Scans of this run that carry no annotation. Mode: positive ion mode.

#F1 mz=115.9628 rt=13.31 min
<m_z>115.9620 113.9467 110.9772 110.9582 109.9711 102.9330 101.9575 97.9954 92.9469 90.9993 76.9259 74.9357</m_z>
<i>100.0 2.6 2.0 1.8 2.8 1.7 2.2 1.4 9.5 2.8 1.8 26.2</i>

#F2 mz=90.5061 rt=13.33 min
<m_z>89.0035 88.0032 87.0033 82.9955 78.9987 77.9986</m_z>
<i>10.3 57.8 100.0 5.4 33.4 56.1</i>

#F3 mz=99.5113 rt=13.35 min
<m_z>98.0059 97.1309 97.0084 96.0103 94.0164 92.9999 91.9597 90.9360 89.0006 88.0234 88.0023 87.0028 83.9953 82.9922 78.9971 77.9984 74.9331</m_z>
<i>59.6 8.9 76.9 24.1 15.8 29.1 5.9 9.4 67.0 31.0 54.2 100.0 30.1 22.7 22.2 13.3 10.8</i>

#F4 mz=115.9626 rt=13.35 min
<m_z>115.9625 114.0211 113.9623 111.9635 106.9692 102.9438 101.9437 95.9500 92.9465 90.9449 85.9429 74.9368</m_z>
<i>100.0 9.3 8.7 8.7 14.1 23.3 8.7 14.9 42.4 6.5 8.1 33.2</i>

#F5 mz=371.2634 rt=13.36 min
<m_z>371.2649 369.3017 362.2551 359.9783 327.9911 325.3703 264.8488 264.2674 261.1688 253.1574 247.9644 247.1650 240.0175 239.1390 222.0217 203.0540 198.9649 184.0705 180.9588 166.9411 162.9449 95.0845</m_z>
<i>100.0 10.7 28.5 6.8 7.0 7.6 7.4 20.5 7.4 9.6 8.3 6.8 8.5 6.8 10.0 6.5 17.7 8.3 29.2 8.5 36.8 9.1</i>

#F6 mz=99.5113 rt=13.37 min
<m_z>98.0033 97.0069 96.0088 89.0007 88.0018 87.0034 84.9958 84.9445 83.0000 78.9966 74.9369 74.9050</m_z>
<i>51.1 100.0 55.9 23.0 57.4 75.9 21.9 5.6 14.1 27.8 8.9 9.6</i>

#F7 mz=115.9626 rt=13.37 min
<m_z>115.9622 113.9644 113.0342 110.9724 108.9550 104.9527 102.9421 97.9941 92.9486 92.0004 84.9582 74.9370</m_z>
<i>100.0 4.5 9.2 7.2 7.7 5.6 3.6 11.3 14.4 7.9 4.5 10.8</i>

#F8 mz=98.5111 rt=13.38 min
<m_z>97.0084 96.0077 95.9792 89.0023 88.0027 87.0028 86.0061 78.9973 77.0012</m_z>
<i>31.8 20.5 18.2 31.2 79.5 100.0 21.0 55.7 38.6</i>

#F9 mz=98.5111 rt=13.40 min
<m_z>97.0105 96.0076 95.0055 92.9884 88.9470 88.0208 88.0028 87.0034 82.9945 78.9976 77.9942</m_z>
<i>54.7 68.9 7.5 18.0 9.9 20.5 100.0 94.4 23.6 14.9 11.2</i>

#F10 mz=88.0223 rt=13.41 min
<m_z>86.0234 86.0052 77.9977 77.0002</m_z>
<i>15.0 93.3 100.0 11.9</i>

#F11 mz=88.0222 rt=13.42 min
<m_z>86.0045 82.9961 81.0142 77.9942</m_z>
<i>100.0 31.1 31.1 56.3</i>

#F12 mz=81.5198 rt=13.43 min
<m_z>79.0169 77.0148 76.5136</m_z>
<i>100.0 5.2 30.8</i>

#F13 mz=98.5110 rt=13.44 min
<m_z>97.0081 96.0873 96.0081 95.0298 95.0098 93.9342 90.9465 89.9602 89.9397 87.0023 86.0066 82.9941 77.9972</m_z>
<i>49.0 4.6 28.7 5.6 5.8 7.9 6.6 6.1 4.8 100.0 5.3 10.7 54.8</i>

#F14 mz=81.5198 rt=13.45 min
<m_z>79.0177 78.9588 77.9956 75.0102 74.9739</m_z>
<i>100.0 5.9 4.2 4.8 4.3</i>

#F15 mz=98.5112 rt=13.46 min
<m_z>97.0088 96.1177 96.0309 96.0029 90.9489 90.0073 88.0027 87.9885 87.0031 86.0071 82.9949 79.0007 77.9981 77.0006</m_z>
<i>52.7 6.1 10.9 37.7 9.5 6.5 18.4 11.2 100.0 33.7 10.2 10.9 42.5 11.9</i>

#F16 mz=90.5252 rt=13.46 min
<m_z>87.0032 82.9947 77.9980</m_z>
<i>100.0 5.1 28.0</i>

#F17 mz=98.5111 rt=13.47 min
<m_z>97.0102 96.0084 95.0107 88.9370 88.0224 88.0046 87.0027 82.9974 79.0005 77.9976</m_z>
<i>21.1 76.3 5.5 4.7 4.9 5.1 100.0 20.9 6.9 31.8</i>

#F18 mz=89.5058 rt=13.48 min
<m_z>88.0047 87.0031 86.0051 82.9960 77.9982</m_z>
<i>5.0 100.0 4.3 7.3 37.5</i>

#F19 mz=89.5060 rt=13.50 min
<m_z>87.0031 86.0048 82.9957 77.9978 77.0006</m_z>
<i>100.0 14.2 8.6 29.6 4.0</i>

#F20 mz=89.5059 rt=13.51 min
<m_z>87.0032 86.0048 82.9962 77.9975 77.0002</m_z>
<i>100.0 12.6 5.8 29.7 4.8</i>

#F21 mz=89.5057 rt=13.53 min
<m_z>87.0027 86.0057 82.9944 77.9978</m_z>
<i>100.0 12.4 4.2 25.5</i>

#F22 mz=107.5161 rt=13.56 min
<m_z>105.9084 104.0249 98.0107 96.9987 96.0048 95.0110 86.0048 77.9963 76.9998</m_z>
<i>11.5 19.9 19.2 23.7 35.3 30.1 100.0 16.7 22.4</i>

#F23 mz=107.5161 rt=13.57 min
<m_z>98.9733 98.9449 96.0071 95.0110 93.0198 86.0037 80.0065</m_z>
<i>30.8 26.4 33.0 30.8 70.3 100.0 34.1</i>

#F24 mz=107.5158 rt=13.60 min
<m_z>100.9459 97.9533 93.0138 87.0015 86.0039 85.0079 84.0148</m_z>
<i>36.8 56.2 50.9 56.2 100.0 59.7 47.4</i>

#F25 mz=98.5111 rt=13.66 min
<m_z>96.0076 90.9462 88.0034 87.0030 86.0050 82.9943 77.9987 77.0014</m_z>
<i>54.2 6.3 9.0 100.0 11.5 19.6 22.7 4.1</i>

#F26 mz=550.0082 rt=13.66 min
<m_z>538.4924 527.9863 527.4869 526.9929 517.9876 453.9538 133.9694 115.9566</m_z>
<i>6.6 9.4 17.7 100.0 7.5 5.1 5.6 24.6</i>

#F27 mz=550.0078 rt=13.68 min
<m_z>539.0036 538.5038 536.9965 527.9896 527.4929 526.9902 526.0063 133.9681 115.9594</m_z>
<i>5.5 9.8 5.5 7.7 17.0 100.0 4.1 6.8 17.2</i>

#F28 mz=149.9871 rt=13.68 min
<m_z>141.9576 140.9493 140.0028 135.0690 131.9963 131.9715 131.9535 131.9285 128.9604 128.0171 126.9706 122.9657 113.9660 110.9750 109.9627 109.0197 108.9611 107.9443 105.9477 88.9519 84.0033 78.9501</m_z>
<i>27.0 100.0 11.1 9.5 9.1 11.9 8.3 34.1 9.5 9.9 89.7 8.3 13.1 21.8 13.1 8.7 21.0 8.7 8.7 9.1 11.9 8.3</i>

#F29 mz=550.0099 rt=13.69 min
<m_z>538.5018 527.9908 527.4861 526.9934 525.9921 508.9817 488.9811 482.4317 480.9128 476.2414 470.9705 453.9477 432.9323 380.8789 307.9319 247.9358 232.9219 229.9173 173.9900 133.9667 117.9619 115.9590</m_z>
<i>11.9 9.6 29.0 100.0 8.6 5.7 5.9 5.2 4.8 4.5 4.4 4.4 4.4 4.9 5.9 5.3 5.2 4.5 6.8 14.8 6.6 19.8</i>

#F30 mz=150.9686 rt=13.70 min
<m_z>146.9940 144.9794 144.9346 141.9490 140.9509 137.9428 135.0109 132.9509 130.9458 128.9834 128.9498 127.9704 126.9735 117.9542 112.9441 110.9733 110.9393 108.9560 100.9875 99.9214 92.9029 84.9433</m_z>
<i>8.2 8.5 7.9 20.8 100.0 9.1 10.0 14.8 5.7 10.6 9.4 5.7 29.6 11.2 6.9 30.2 10.3 16.9 6.0 8.5 7.6 7.6</i>

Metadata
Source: Mus musculus
Instrument: Bruker impact HD (Q-TOF)
Sample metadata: time: embryonic day 15.5
Title: Maternal and fetal metabolites during MIA (mosue) E15.5
MassIVE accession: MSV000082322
